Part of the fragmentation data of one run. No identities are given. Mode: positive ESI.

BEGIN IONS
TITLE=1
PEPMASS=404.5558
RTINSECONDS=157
86.096 42
130.064 27
131.086 28
170.062 32
173.129 53
175.119 42
223.154 24
251.154 100
252.154 34
271.178 25
280.183 27
288.202 65
304.149 23
316.130 21
324.145 44
398.888 27
401.294 30
402.285 26
END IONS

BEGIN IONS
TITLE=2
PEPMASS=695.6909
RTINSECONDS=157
83.020 11
173.130 48
174.128 10
201.087 24
201.125 23
272.165 25
356.195 11
366.193 14
373.211 12
393.176 10
406.207 10
524.604 10
547.297 10
550.946 11
628.653 18
629.090 10
690.819 11
695.690 100
END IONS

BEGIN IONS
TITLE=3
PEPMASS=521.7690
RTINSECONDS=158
80.945 13
102.056 18
128.104 13
173.092 11
173.129 100
174.130 18
175.120 15
178.938 10
201.089 12
201.123 42
224.114 16
405.197 10
484.502 10
486.586 19
498.303 9
504.251 9
505.594 11
513.254 10
END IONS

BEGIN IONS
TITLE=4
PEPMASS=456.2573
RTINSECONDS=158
141.105 6
145.061 8
157.133 5
169.099 16
175.120 5
186.123 5
209.134 5
228.135 5
237.136 9
313.146 5
396.231 6
408.240 100
408.912 30
414.751 5
421.248 8
422.241 5
450.257 6
454.741 5
END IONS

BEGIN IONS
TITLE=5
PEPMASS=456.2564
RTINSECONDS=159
99.054 11
117.064 12
141.099 9
145.062 13
157.132 6
169.097 10
186.126 6
209.138 7
214.121 7
228.131 5
264.142 8
285.153 11
327.203 5
366.193 6
408.241 100
408.910 22
409.239 7
450.248 5
END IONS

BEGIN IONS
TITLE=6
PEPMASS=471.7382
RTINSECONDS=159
86.096 100
110.072 11
132.102 48
133.104 6
165.071 8
169.078 7
245.183 19
251.126 6
261.118 5
270.120 9
278.852 6
296.153 22
324.148 20
326.220 6
327.164 6
383.187 9
435.175 6
453.195 13
END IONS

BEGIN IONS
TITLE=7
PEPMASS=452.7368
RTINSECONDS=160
120.081 6
157.131 9
169.096 14
224.136 8
263.141 100
312.663 11
322.186 7
332.907 7
350.174 14
358.841 6
370.198 15
380.251 7
407.982 7
408.240 28
408.913 7
421.246 14
450.257 6
452.740 24
END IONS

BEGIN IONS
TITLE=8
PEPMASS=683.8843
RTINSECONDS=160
141.102 17
286.127 13
310.151 14
311.141 13
313.150 20
323.182 21
368.872 13
381.212 14
412.192 14
419.234 13
437.225 17
527.827 14
540.278 17
587.326 14
602.901 20
612.355 13
655.828 25
683.877 100
END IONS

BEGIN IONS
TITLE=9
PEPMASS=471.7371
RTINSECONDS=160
86.096 100
87.098 9
132.100 61
195.083 3
201.121 5
245.184 17
296.151 6
324.145 17
325.143 5
383.686 4
385.156 5
397.190 9
397.680 4
435.168 5
453.186 8
453.351 3
454.191 4
462.727 8
END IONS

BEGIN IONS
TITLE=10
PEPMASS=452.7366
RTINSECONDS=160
120.078 7
157.099 7
263.138 100
264.153 9
274.153 7
321.672 11
336.226 9
361.193 7
361.696 7
370.204 7
370.696 7
408.233 18
408.910 21
409.238 8
416.228 9
421.257 7
435.337 10
452.736 16
END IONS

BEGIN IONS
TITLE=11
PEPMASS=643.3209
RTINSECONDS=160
110.071 12
173.092 22
173.128 100
174.131 18
195.088 12
201.088 21
201.121 90
224.114 13
252.110 24
272.156 13
322.187 12
401.194 12
451.222 12
576.617 17
580.257 17
580.289 14
593.303 13
643.319 78
END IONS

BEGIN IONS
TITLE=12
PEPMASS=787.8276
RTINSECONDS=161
132.992 5
146.088 4
228.131 4
447.084 4
475.217 12
519.175 4
544.066 6
587.803 5
647.657 4
675.791 5
734.503 4
740.281 6
768.319 5
776.827 10
780.199 4
780.413 5
783.863 6
787.825 100
END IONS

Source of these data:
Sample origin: Homo sapiens
MS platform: maXis
Title: DrugMetabolism
